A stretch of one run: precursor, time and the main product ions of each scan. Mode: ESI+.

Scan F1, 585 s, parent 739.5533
    737.0695 [999]
    736.5666 [771]
    737.5693 [538]
    739.5441 [450]
    173.1499 [135]
    735.4950 [74]
    735.9941 [68]
    117.0902 [66]
    115.1109 [45]
    231.1938 [40]
    736.9996 [40]
    714.0352 [30]
    728.0477 [27]
    175.1309 [25]

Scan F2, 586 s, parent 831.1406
    173.1513 [999]
    269.7158 [852]
    117.0886 [808]
    231.1941 [720]
    115.1103 [632]
    327.7577 [602]
    298.7403 [507]
    330.2367 [500]
    386.3079 [426]
    159.1370 [404]
    174.1538 [367]
    417.8075 [338]
    232.1997 [331]
    356.7830 [331]

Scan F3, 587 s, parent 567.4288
    561.0784 [999]
    561.4156 [852]
    562.7282 [716]
    565.7689 [675]
    173.1515 [601]
    559.4253 [570]
    371.2443 [549]
    565.4319 [544]
    562.0675 [538]
    272.1951 [533]
    560.0941 [518]
    561.7408 [507]
    565.0945 [471]
    559.7587 [429]

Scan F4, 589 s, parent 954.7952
    145.1208 [999]
    289.2350 [465]
    361.2924 [290]
    938.7589 [193]
    505.4109 [172]
    217.1787 [166]
    937.7486 [166]
    577.4697 [163]
    433.3519 [157]
    146.1224 [151]
    793.6467 [133]
    844.0853 [130]
    291.2357 [122]
    506.4166 [122]

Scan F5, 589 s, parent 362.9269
    163.0740 [999]
    226.9494 [806]
    348.2896 [508]
    164.0796 [403]
    348.3230 [386]
    319.2850 [350]
    343.1696 [333]
    360.1591 [298]

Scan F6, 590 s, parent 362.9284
    163.0721 [999]
    226.9580 [779]
    164.0793 [626]
    107.0801 [241]
    158.9638 [230]
    90.9768 [209]

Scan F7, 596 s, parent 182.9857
    97.9678 [999]
    159.9686 [591]
    141.9572 [510]
    113.9630 [279]
    116.9708 [192]
    117.9790 [169]
    143.9557 [135]
    157.9711 [130]
    98.9634 [114]
    126.9666 [100]
    127.9757 [100]
    142.9766 [96]
    177.9784 [94]
    132.9648 [86]

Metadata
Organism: Homo sapiens
Mass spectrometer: maXis
Preparation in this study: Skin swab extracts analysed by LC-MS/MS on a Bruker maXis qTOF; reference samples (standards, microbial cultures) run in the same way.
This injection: material: skin swab
Study: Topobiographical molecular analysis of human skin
